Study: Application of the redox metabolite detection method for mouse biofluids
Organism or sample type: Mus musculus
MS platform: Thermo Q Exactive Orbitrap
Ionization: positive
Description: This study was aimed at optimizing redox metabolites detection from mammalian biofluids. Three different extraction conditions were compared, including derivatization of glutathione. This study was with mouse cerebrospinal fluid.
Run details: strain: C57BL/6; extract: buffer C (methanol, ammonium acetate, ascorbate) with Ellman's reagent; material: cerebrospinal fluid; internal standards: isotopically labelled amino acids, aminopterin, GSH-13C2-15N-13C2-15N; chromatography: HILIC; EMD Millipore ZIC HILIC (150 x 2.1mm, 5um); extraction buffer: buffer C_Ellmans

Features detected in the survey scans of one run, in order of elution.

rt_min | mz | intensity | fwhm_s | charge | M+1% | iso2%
0.92 | 277.237 | 2.4e4 | 21 | - | - | -
0.92 | 158.986 | 2.1e4 | 17 | - | - | -
0.92 | 87.092 | 1.9e4 | 21 | - | - | -
0.95 | 140.118 | 3.8e4 | 108 | - | - | -
0.95 | 769.709 | 3.1e4 | 29 | - | - | -
0.95 | 540.447 | 2.3e4 | 9 | - | - | -
0.95 | 235.180 | 2.2e4 | 36 | - | - | -
0.95 | 736.541 | 2.2e4 | 18 | - | - | -
0.97 | 422.337 | 2.6e4 | 60 | - | - | -
0.97 | 148.060 | 2.5e4 | 17 | - | - | -
1.00 | 164.067 | 3.4e4 | 83 | - | - | -
1.00 | 266.914 | 3.1e4 | 100 | - | - | -
1.00 | 332.005 | 2.5e4 | 44 | - | - | -
1.00 | 189.148 | 2.3e4 | 23 | - | - | -
1.00 | 127.087 | 2.2e4 | 26 | - | - | -
1.02 | 682.596 | 3.0e4 | 77 | - | - | -
1.02 | 483.408 | 2.4e4 | 9 | - | - | -
1.02 | 126.066 | 2.4e4 | 38 | - | - | -
1.05 | 657.584 | 3.3e4 | 62 | - | - | -
1.05 | 317.149 | 3.1e4 | 53 | - | - | -
1.05 | 496.420 | 2.8e4 | 26 | - | - | -
1.05 | 230.175 | 2.0e4 | 12 | - | - | -
1.05 | 251.070 | 1.9e4 | 15 | - | - | -
1.07 | 138.091 | 2.6e4 | 21 | - | - | -
1.07 | 464.144 | 2.4e4 | 9 | - | - | -
1.10 | 197.153 | 3.0e4 | 81 | - | - | -
1.10 | 196.126 | 2.0e4 | 15 | - | - | -
1.10 | 128.071 | 1.9e4 | 9 | - | - | -
1.12 | 74.113 | 4.2e4 | 60 | - | - | -
1.12 | 157.122 | 2.6e4 | 41 | - | - | -
1.12 | 164.136 | 2.0e4 | 8 | - | - | -
1.15 | 616.477 | 3.3e4 | 38 | - | - | -
1.17 | 193.159 | 2.2e4 | 11 | - | - | -
1.20 | 853.800 | 3.0e4 | 65 | - | - | -
1.20 | 305.171 | 2.4e4 | 14 | - | - | -
1.20 | 362.210 | 1.9e4 | 21 | - | - | -
1.22 | 432.237 | 3.5e4 | 93 | - | - | -
1.22 | 811.755 | 3.0e4 | 93 | - | - | -
1.22 | 139.075 | 2.6e4 | 51 | - | - | -
1.22 | 314.146 | 2.1e4 | 11 | - | - | -
1.22 | 118.065 | 2.1e4 | 9 | - | - | -
1.22 | 279.180 | 2.1e4 | 21 | - | - | -
1.25 | 157.170 | 4.4e4 | 103 | - | - | -
1.25 | 173.119 | 3.9e4 | 50 | - | - | -
1.25 | 872.767 | 3.0e4 | 54 | - | - | -
1.25 | 710.627 | 2.5e4 | 29 | - | - | -
1.25 | 574.493 | 2.3e4 | 11 | - | - | -
1.25 | 369.351 | 2.3e4 | 32 | - | - | -
1.25 | 752.513 | 2.0e4 | 20 | - | - | -
1.27 | 273.253 | 2.9e4 | 97 | - | - | -
1.27 | 183.101 | 2.6e4 | 62 | - | - | -
1.27 | 252.159 | 2.4e4 | 14 | - | - | -
1.27 | 340.267 | 2.0e4 | 23 | - | - | -
1.27 | 411.178 | 1.9e4 | 20 | - | - | -
1.30 | 139.018 | 3.2e4 | 86 | - | - | -
1.30 | 459.415 | 2.6e4 | 27 | - | - | -
1.32 | 155.118 | 2.8e4 | 35 | - | - | -
1.32 | 138.091 | 2.6e4 | 11 | - | - | -
1.32 | 212.164 | 2.5e4 | 15 | - | - | -
1.32 | 180.110 | 2.5e4 | 12 | - | - | -
1.32 | 445.119 | 2.1e4 | 11 | - | - | -
1.32 | 376.305 | 1.9e4 | 12 | - | - | -
1.32 | 144.065 | 1.8e4 | 14 | - | - | -
1.37 | 444.308 | 3.6e4 | 50 | - | - | -
1.37 | 926.812 | 3.1e4 | 83 | - | - | -
1.37 | 168.123 | 3.0e4 | 66 | - | - | -
1.37 | 285.200 | 2.7e4 | 35 | - | - | -
1.37 | 626.534 | 2.5e4 | 24 | - | - | -
1.37 | 123.080 | 2.3e4 | 42 | - | - | -
1.37 | 249.206 | 2.0e4 | 18 | - | - | -
1.40 | 144.927 | 8.4e4 | 106 | - | - | -
1.40 | 408.272 | 5.3e4 | 78 | - | - | -
1.40 | 74.080 | 3.4e4 | 20 | - | - | -
1.40 | 346.310 | 3.1e4 | 86 | - | - | -
1.40 | 274.910 | 2.8e4 | 29 | - | - | -
1.40 | 127.075 | 2.8e4 | 78 | - | - | -
1.40 | 665.465 | 2.4e4 | 36 | - | - | -
1.40 | 79.021 | 2.3e4 | 18 | - | - | -
1.42 | 200.201 | 2.3e4 | 21 | - | - | -
1.42 | 235.153 | 2.0e4 | 12 | - | - | -
1.45 | 131.085 | 2.7e4 | 42 | - | - | -
1.47 | 275.257 | 3.3e4 | 50 | - | - | -
1.47 | 181.122 | 2.2e4 | 18 | - | - | -
1.47 | 169.002 | 2.2e4 | 18 | - | - | -
1.47 | 164.136 | 1.9e4 | 21 | - | - | -
1.50 | 159.157 | 3.8e4 | 59 | - | - | -
1.50 | 370.431 | 3.1e4 | 54 | - | - | -
1.50 | 752.513 | 2.6e4 | 24 | - | - | -
1.50 | 193.122 | 2.5e4 | 8 | - | - | -
1.50 | 404.235 | 2.3e4 | 18 | - | - | -
1.50 | 793.708 | 2.0e4 | 12 | - | - | -
1.52 | 242.284 | 3.3e4 | 72 | - | - | -
1.52 | 322.910 | 3.1e4 | 42 | - | - | -
1.52 | 278.268 | 2.9e4 | 81 | - | - | -
1.52 | 188.129 | 2.8e4 | 45 | - | - | -
1.52 | 109.101 | 2.6e4 | 63 | - | - | -
1.52 | 422.383 | 2.6e4 | 20 | - | - | -
1.52 | 333.299 | 2.4e4 | 41 | - | - | -
1.52 | 165.113 | 2.2e4 | 12 | - | - | -
1.55 | 339.311 | 9.2e4 | 50 | - | - | -
1.55 | 74.094 | 7.7e4 | 35 | - | - | -
1.55 | 358.201 | 3.4e4 | 68 | - | - | -
1.55 | 880.825 | 3.4e4 | 26 | - | - | -
1.55 | 835.755 | 3.2e4 | 97 | - | - | -
1.55 | 892.828 | 2.7e4 | 75 | - | - | -
1.55 | 448.350 | 2.4e4 | 26 | - | - | -
1.55 | 154.097 | 1.8e4 | 17 | - | - | -
1.57 | 272.258 | 2.7e4 | 8 | - | - | -
1.57 | 168.138 | 2.4e4 | 35 | - | - | -
1.57 | 240.142 | 2.3e4 | 38 | - | - | -
1.57 | 336.105 | 2.3e4 | 18 | - | - | -
1.57 | 337.143 | 2.2e4 | 38 | - | - | -
1.57 | 138.055 | 1.9e4 | 29 | - | - | -
1.60 | 535.264 | 2.4e4 | 11 | - | - | -
1.60 | 196.126 | 2.1e4 | 18 | - | - | -
1.62 | 237.169 | 3.8e4 | 54 | - | - | -
1.62 | 172.097 | 2.8e4 | 51 | - | - | -
1.62 | 934.872 | 2.5e4 | 51 | - | - | -
1.62 | 710.626 | 2.1e4 | 17 | - | - | -
1.62 | 769.708 | 2.0e4 | 30 | - | - | -
1.65 | 890.813 | 4.2e4 | 97 | - | - | -
1.65 | 449.293 | 3.1e4 | 77 | - | - | -
1.65 | 291.252 | 3.0e4 | 36 | - | - | -
1.65 | 417.040 | 2.7e4 | 39 | - | - | -
1.65 | 252.159 | 2.5e4 | 20 | - | - | -
1.65 | 482.272 | 2.2e4 | 12 | - | - | -
1.65 | 464.143 | 2.1e4 | 11 | - | - | -
1.65 | 466.409 | 2.0e4 | 11 | - | - | -
1.65 | 483.408 | 1.9e4 | 11 | - | - | -
1.65 | 193.159 | 1.9e4 | 11 | - | - | -
1.68 | 437.345 | 6.8e4 | 93 | - | - | -
1.68 | 124.039 | 3.0e4 | 75 | - | - | -
1.68 | 444.404 | 2.8e4 | 30 | - | - | -
1.68 | 600.466 | 2.5e4 | 17 | - | - | -
1.68 | 157.122 | 2.1e4 | 18 | - | - | -
1.68 | 111.055 | 2.1e4 | 14 | - | - | -
1.68 | 87.044 | 2.0e4 | 11 | - | - | -
1.70 | 251.046 | 3.3e4 | 77 | - | - | -
1.70 | 189.148 | 2.7e4 | 26 | - | - | -
1.70 | 332.005 | 2.3e4 | 12 | - | - | -
1.70 | 314.146 | 1.9e4 | 15 | - | - | -
1.73 | 496.420 | 2.7e4 | 17 | - | - | -
1.73 | 332.998 | 2.5e4 | 21 | - | - | -
1.73 | 127.112 | 2.3e4 | 24 | - | - | -
1.73 | 293.174 | 2.2e4 | 9 | - | - | -
1.75 | 183.138 | 2.7e4 | 17 | - | - | -
1.75 | 115.075 | 2.3e4 | 48 | - | - | -
1.75 | 127.087 | 2.1e4 | 8 | - | - | -
1.80 | 702.211 | 1.0e5 | 10 | 1 | 66 | 50
1.80 | 930.425 | 6.6e4 | 6 | - | - | -
1.83 | 628.193 | 1.3e5 | 10 | 1 | 65 | 41
1.83 | 554.175 | 1.2e5 | 10 | 1 | 46 | 43
1.83 | 776.230 | 7.9e4 | 10 | 1 | 71 | 61
1.83 | 850.249 | 6.5e4 | 9 | 1 | 62 | -
1.83 | 445.119 | 6.4e4 | 13 | - | - | -
1.83 | 74.099 | 4.8e4 | 25 | - | - | -
1.83 | 337.295 | 3.3e4 | 35 | - | - | -
1.85 | 537.165 | 1.3e5 | 36 | - | - | -
1.85 | 297.082 | 1.1e5 | 13 | - | - | -
1.85 | 463.130 | 8.2e4 | 9 | - | - | -
1.85 | 338.341 | 7.9e4 | 22 | - | - | -
1.85 | 389.111 | 7.7e4 | 12 | - | - | -
1.85 | 480.156 | 4.9e4 | 7 | - | - | -
1.85 | 574.494 | 2.3e4 | 14 | - | - | -
1.88 | 223.063 | 1.3e5 | 15 | - | - | -
1.88 | 684.201 | 1.1e5 | 34 | 1 | 62 | 47
1.88 | 392.253 | 7.2e4 | 13 | - | - | -
1.88 | 459.415 | 4.8e4 | 13 | - | - | -
1.88 | 190.071 | 4.1e4 | 7 | - | - | -
1.88 | 427.246 | 3.2e4 | 7 | - | - | -
1.88 | 505.981 | 3.1e4 | 9 | - | - | -
1.88 | 335.010 | 2.8e4 | 6 | - | - | -
1.90 | 505.411 | 1.1e5 | 12 | 1 | 34 | -
1.90 | 388.211 | 6.0e4 | 15 | - | - | -
1.90 | 456.982 | 4.5e4 | 6 | - | - | -
1.90 | 494.938 | 4.2e4 | 7 | - | - | -
1.90 | 685.615 | 2.7e4 | 48 | - | - | -
1.90 | 109.101 | 2.4e4 | 19 | - | - | -
1.92 | 465.343 | 9.0e4 | 13 | - | - | -
1.92 | 378.968 | 9.0e4 | 13 | - | - | -
1.92 | 448.950 | 7.6e4 | 10 | - | - | -
1.92 | 409.280 | 4.8e4 | 12 | - | - | -
1.92 | 438.971 | 4.7e4 | 7 | - | - | -
1.92 | 343.153 | 3.7e4 | 6 | - | - | -
1.92 | 530.071 | 3.6e4 | 7 | - | - | -
1.95 | 878.960 | 1.2e5 | 10 | 1 | 36 | -
1.95 | 397.178 | 9.1e4 | 10 | - | - | -
1.95 | 442.236 | 8.3e4 | 10 | - | - | -
1.95 | 464.948 | 7.7e4 | 10 | - | - | -
1.95 | 571.958 | 5.7e4 | 10 | - | - | -
1.95 | 842.962 | 4.9e4 | 6 | - | - | -
1.95 | 397.033 | 4.5e4 | 9 | - | - | -
1.95 | 864.944 | 4.3e4 | 6 | - | - | -
1.95 | 423.259 | 4.0e4 | 6 | - | - | -
1.95 | 174.992 | 3.0e4 | 24 | - | - | -
1.95 | 284.294 | 2.8e4 | 24 | - | - | -
1.97 | 332.148 | 1.2e5 | 12 | - | - | -
1.97 | 567.003 | 9.9e4 | 9 | - | - | -
1.97 | 260.149 | 9.8e4 | 10 | - | - | -
1.97 | 243.122 | 9.8e4 | 9 | - | - | -
1.97 | 395.036 | 8.8e4 | 9 | - | - | -
1.97 | 626.030 | 4.5e4 | 7 | - | - | -
1.97 | 169.122 | 3.1e4 | 45 | - | - | -
2.00 | 311.184 | 8.3e4 | 7 | - | - | -
2.00 | 270.242 | 7.5e4 | 9 | - | - | -
2.00 | 356.242 | 6.2e4 | 7 | - | - | -
2.00 | 424.026 | 6.2e4 | 7 | - | - | -
2.00 | 288.180 | 5.5e4 | 10 | - | - | -
2.00 | 595.034 | 4.8e4 | 6 | - | - | -
2.00 | 469.084 | 4.7e4 | 7 | - | - | -
2.00 | 278.247 | 3.7e4 | 13 | - | - | -
2.00 | 588.446 | 3.5e4 | 114 | - | - | -
2.00 | 249.206 | 3.4e4 | 7 | - | - | -
2.00 | 205.137 | 3.3e4 | 47 | - | - | -
2.02 | 454.958 | 1.2e5 | 10 | - | - | -
2.02 | 639.014 | 9.2e4 | 12 | - | - | -
2.02 | 294.242 | 6.1e4 | 10 | - | - | -
2.02 | 200.201 | 3.4e4 | 7 | - | - | -
2.02 | 766.689 | 3.3e4 | 9 | - | - | -
2.02 | 330.263 | 3.0e4 | 9 | - | - | -
2.05 | 115.112 | 8.8e4 | 16 | - | - | -
2.05 | 239.127 | 7.9e4 | 7 | - | - | -
2.05 | 211.169 | 7.6e4 | 12 | - | - | -
2.05 | 333.090 | 4.1e4 | 7 | - | - | -
2.07 | 192.167 | 9.0e4 | 12 | - | - | -
2.07 | 193.158 | 7.6e4 | 9 | - | - | -
2.07 | 309.226 | 7.6e4 | 9 | - | - | -
2.10 | 115.053 | 1.2e5 | 4 | - | - | -
2.10 | 280.175 | 6.8e4 | 6 | - | - | -
2.12 | 116.061 | 1.2e5 | 12 | - | - | -
2.12 | 684.611 | 9.8e4 | 7 | - | - | -
2.17 | 192.138 | 1.0e5 | 49 | - | - | -
2.20 | 616.350 | 1.4e5 | 10 | - | - | -
2.20 | 237.091 | 1.3e5 | 10 | - | - | -
2.20 | 153.028 | 8.4e4 | 10 | - | - | -
2.20 | 111.092 | 8.1e4 | 33 | - | - | -
2.20 | 167.044 | 7.9e4 | 10 | - | - | -
2.22 | 520.332 | 1.3e5 | 12 | - | - | -
2.22 | 116.107 | 1.2e5 | 13 | - | - | -
2.22 | 240.143 | 1.2e5 | 7 | - | - | -
2.22 | 449.365 | 1.1e5 | 25 | - | - | -
2.22 | 236.084 | 1.1e5 | 15 | - | - | -
2.22 | 173.165 | 8.7e4 | 34 | - | - | -
2.22 | 91.054 | 7.5e4 | 16 | - | - | -
2.22 | 154.023 | 7.0e4 | 9 | - | - | -
2.22 | 91.769 | 6.9e4 | 12 | - | - | -
2.22 | 186.148 | 6.7e4 | 27 | - | - | -
2.25 | 168.039 | 7.9e4 | 16 | - | - | -
2.25 | 138.994 | 7.3e4 | 12 | - | - | -
2.25 | 159.149 | 5.7e4 | 58 | - | - | -
2.30 | 155.106 | 6.7e4 | 46 | - | - | -
2.32 | 848.766 | 9.1e4 | 12 | - | - | -
2.32 | 222.067 | 8.7e4 | 15 | - | - | -
2.32 | 297.057 | 8.6e4 | 84 | - | - | -
2.32 | 109.101 | 6.5e4 | 13 | - | - | -
2.32 | 808.736 | 5.9e4 | 10 | - | - | -
2.35 | 230.174 | 1.3e5 | 6 | - | - | -
2.35 | 275.232 | 9.1e4 | 6 | - | - | -
2.35 | 327.200 | 8.9e4 | 6 | - | - | -
2.35 | 566.993 | 6.3e4 | 7 | - | - | -
2.35 | 758.219 | 6.2e4 | 22 | - | - | -
2.35 | 388.393 | 6.1e4 | 22 | - | - | -
2.35 | 364.341 | 5.4e4 | 25 | - | - | -
2.35 | 123.040 | 5.3e4 | 72 | - | - | -
2.35 | 150.027 | 4.8e4 | 57 | - | - | -
2.35 | 127.075 | 4.3e4 | 9 | - | - | -
2.35 | 319.283 | 4.1e4 | 9 | - | - | -
2.35 | 122.096 | 4.1e4 | 18 | - | - | -
2.37 | 211.180 | 1.3e5 | 79 | - | - | -
2.37 | 336.310 | 6.7e4 | 40 | - | - | -
2.37 | 416.373 | 6.6e4 | 81 | - | - | -
2.37 | 686.201 | 4.4e4 | 6 | - | - | -
2.37 | 101.060 | 4.3e4 | 89 | - | - | -
2.37 | 141.091 | 4.2e4 | 91 | - | - | -
2.37 | 183.101 | 3.8e4 | 12 | - | - | -
2.40 | 561.958 | 8.2e4 | 7 | - | - | -
2.40 | 823.754 | 6.7e4 | 7 | - | - | -
2.40 | 313.966 | 5.5e4 | 6 | - | - | -
2.40 | 327.077 | 5.4e4 | 12 | - | - | -
2.40 | 115.075 | 3.6e4 | 29 | - | - | -
2.40 | 223.063 | 3.5e4 | 12 | - | - | -
2.40 | 358.200 | 2.8e4 | 12 | - | - | -
2.42 | 199.107 | 1.2e5 | 10 | - | - | -
2.42 | 200.164 | 1.1e5 | 12 | - | - | -
2.42 | 328.232 | 1.0e5 | 7 | - | - | -
2.42 | 156.138 | 8.2e4 | 13 | - | - | -
2.42 | 461.024 | 7.4e4 | 7 | - | - | -
2.42 | 326.377 | 5.2e4 | 22 | - | - | -
2.42 | 245.953 | 4.6e4 | 9 | - | - | -
2.42 | 810.751 | 4.5e4 | 67 | - | - | -
2.42 | 140.107 | 4.4e4 | 9 | - | - | -
2.42 | 215.157 | 4.3e4 | 89 | - | - | -
2.42 | 355.115 | 4.2e4 | 107 | - | - | -
2.42 | 230.139 | 4.0e4 | 89 | - | - | -
2.42 | 354.123 | 4.0e4 | 36 | - | - | -
2.42 | 190.050 | 3.9e4 | 9 | - | - | -
2.42 | 125.096 | 3.4e4 | 41 | - | - | -
2.45 | 327.064 | 1.4e5 | 6 | - | - | -
2.45 | 563.053 | 1.4e5 | 6 | - | - | -
2.45 | 539.977 | 9.9e4 | 6 | - | - | -
2.45 | 241.133 | 9.8e4 | 13 | - | - | -
2.45 | 151.086 | 9.1e4 | 7 | - | - | -
2.45 | 227.987 | 8.5e4 | 6 | - | - | -
2.45 | 158.117 | 7.9e4 | 12 | - | - | -
2.45 | 343.113 | 7.2e4 | 6 | - | - | -
2.45 | 270.217 | 6.8e4 | 10 | - | - | -
2.45 | 312.361 | 6.4e4 | 10 | - | - | -
2.45 | 227.211 | 5.4e4 | 6 | - | - | -
2.45 | 167.106 | 5.2e4 | 64 | - | - | -
2.45 | 614.481 | 4.8e4 | 10 | - | - | -
2.45 | 256.263 | 4.7e4 | 91 | - | - | -
2.45 | 341.396 | 4.6e4 | 69 | - | - | -
2.45 | 170.154 | 4.3e4 | 10 | - | - | -
2.45 | 123.080 | 4.3e4 | 13 | - | - | -
2.45 | 122.060 | 3.6e4 | 13 | - | - | -
2.45 | 309.226 | 3.2e4 | 32 | - | - | -
2.47 | 177.066 | 1.4e5 | 6 | - | - | -
2.47 | 308.069 | 8.5e4 | 6 | - | - | -
2.47 | 295.120 | 7.9e4 | 12 | - | - | -
2.47 | 261.047 | 7.5e4 | 9 | - | - | -
2.47 | 350.326 | 7.0e4 | 97 | - | - | -
2.47 | 265.110 | 6.4e4 | 7 | - | - | -
2.47 | 568.991 | 6.1e4 | 7 | - | - | -
2.47 | 437.045 | 6.0e4 | 9 | - | - | -
2.47 | 151.112 | 4.5e4 | 403 | - | - | -
2.47 | 143.107 | 4.1e4 | 58 | - | - | -
2.47 | 285.200 | 3.9e4 | 6 | - | - | -
2.47 | 422.337 | 3.9e4 | 54 | - | - | -
2.47 | 355.284 | 3.7e4 | 10 | - | - | -
2.47 | 362.210 | 3.5e4 | 36 | - | - | -
2.47 | 177.054 | 3.1e4 | 80 | - | - | -
2.50 | 137.071 | 1.2e5 | 11 | - | - | -
2.50 | 431.036 | 6.7e4 | 24 | - | - | -
2.50 | 205.041 | 3.8e4 | 12 | - | - | -
2.50 | 685.202 | 3.2e4 | 33 | - | - | -
2.52 | 226.098 | 5.6e4 | 19 | - | - | -
2.52 | 275.257 | 2.8e4 | 32 | - | - | -
2.55 | 240.114 | 8.2e4 | 19 | - | - | -
2.55 | 97.991 | 3.5e4 | 66 | - | - | -
2.55 | 173.153 | 2.7e4 | 6 | - | - | -
2.55 | 111.055 | 2.5e4 | 8 | - | - | -
2.55 | 139.018 | 2.3e4 | 9 | - | - | -
2.57 | 221.121 | 1.2e5 | 20 | - | - | -
2.57 | 195.057 | 8.4e4 | 14 | - | - | -
2.57 | 209.073 | 8.2e4 | 22 | - | - | -
2.57 | 221.197 | 4.1e4 | 14 | - | - | -
2.57 | 185.128 | 4.0e4 | 17 | - | - | -
2.57 | 174.112 | 3.7e4 | 24 | - | - | -
2.57 | 740.673 | 3.2e4 | 14 | - | - | -
2.57 | 195.113 | 2.7e4 | 8 | - | - | -
2.60 | 177.112 | 9.9e4 | 14 | - | - | -
2.60 | 139.086 | 6.8e4 | 12 | - | - | -
2.60 | 460.268 | 5.9e4 | 67 | - | - | -
2.60 | 75.093 | 4.1e4 | 30 | - | - | -
2.60 | 443.932 | 3.7e4 | 12 | - | - | -
2.60 | 132.102 | 3.5e4 | 83 | - | - | -
2.60 | 446.992 | 3.4e4 | 6 | - | - | -
2.60 | 797.739 | 3.3e4 | 41 | - | - | -
2.60 | 449.293 | 2.8e4 | 8 | - | - | -
2.60 | 172.141 | 2.7e4 | 9 | - | - | -
2.60 | 180.159 | 2.4e4 | 6 | - | - | -
2.60 | 178.986 | 2.3e4 | 8 | - | - | -
2.60 | 464.144 | 2.2e4 | 12 | - | - | -
2.62 | 295.237 | 1.1e5 | 18 | - | - | -
2.62 | 234.077 | 9.7e4 | 58 | - | - | -
2.62 | 221.096 | 6.8e4 | 18 | - | - | -
2.62 | 121.076 | 6.5e4 | 17 | - | - | -
2.62 | 687.998 | 5.4e4 | 9 | - | - | -
2.62 | 74.060 | 3.5e4 | 64 | - | - | -
2.62 | 99.055 | 2.8e4 | 32 | - | - | -
2.62 | 169.086 | 2.7e4 | 9 | - | - | -
2.62 | 252.159 | 2.2e4 | 11 | - | - | -
2.67 | 238.199 | 4.9e4 | 32 | - | - | -
2.67 | 124.076 | 3.5e4 | 9 | - | - | -
2.67 | 117.138 | 3.4e4 | 39 | - | - | -
2.67 | 199.096 | 2.9e4 | 11 | - | - | -
2.70 | 208.154 | 8.3e4 | 12 | - | - | -
2.70 | 198.052 | 7.0e4 | 12 | - | - | -
2.70 | 221.125 | 6.2e4 | 18 | - | - | -
2.70 | 214.107 | 5.3e4 | 14 | - | - | -
2.70 | 254.115 | 4.7e4 | 22 | - | - | -
2.70 | 293.222 | 3.9e4 | 24 | - | - | -
2.70 | 212.012 | 3.8e4 | 11 | - | - | -
2.70 | 169.133 | 3.8e4 | 48 | - | - | -
2.70 | 510.311 | 3.6e4 | 14 | - | - | -
2.70 | 183.149 | 2.7e4 | 11 | - | - | -
2.70 | 143.154 | 2.6e4 | 11 | - | - | -
2.70 | 285.200 | 2.5e4 | 12 | - | - | -
2.70 | 183.101 | 2.4e4 | 8 | - | - | -
2.70 | 448.349 | 2.3e4 | 15 | - | - | -
2.72 | 333.299 | 3.4e4 | 96 | - | - | -
2.75 | 252.078 | 5.7e4 | 17 | - | - | -
2.75 | 138.091 | 4.7e4 | 35 | - | - | -
2.75 | 172.097 | 4.6e4 | 51 | - | - | -
2.75 | 142.086 | 3.5e4 | 64 | - | - | -
2.75 | 209.013 | 3.4e4 | 57 | - | - | -
2.75 | 296.241 | 2.9e4 | 12 | - | - | -
2.75 | 164.067 | 2.7e4 | 24 | - | - | -
2.77 | 366.075 | 5.9e4 | 21 | - | - | -
2.77 | 306.299 | 3.2e4 | 18 | - | - | -
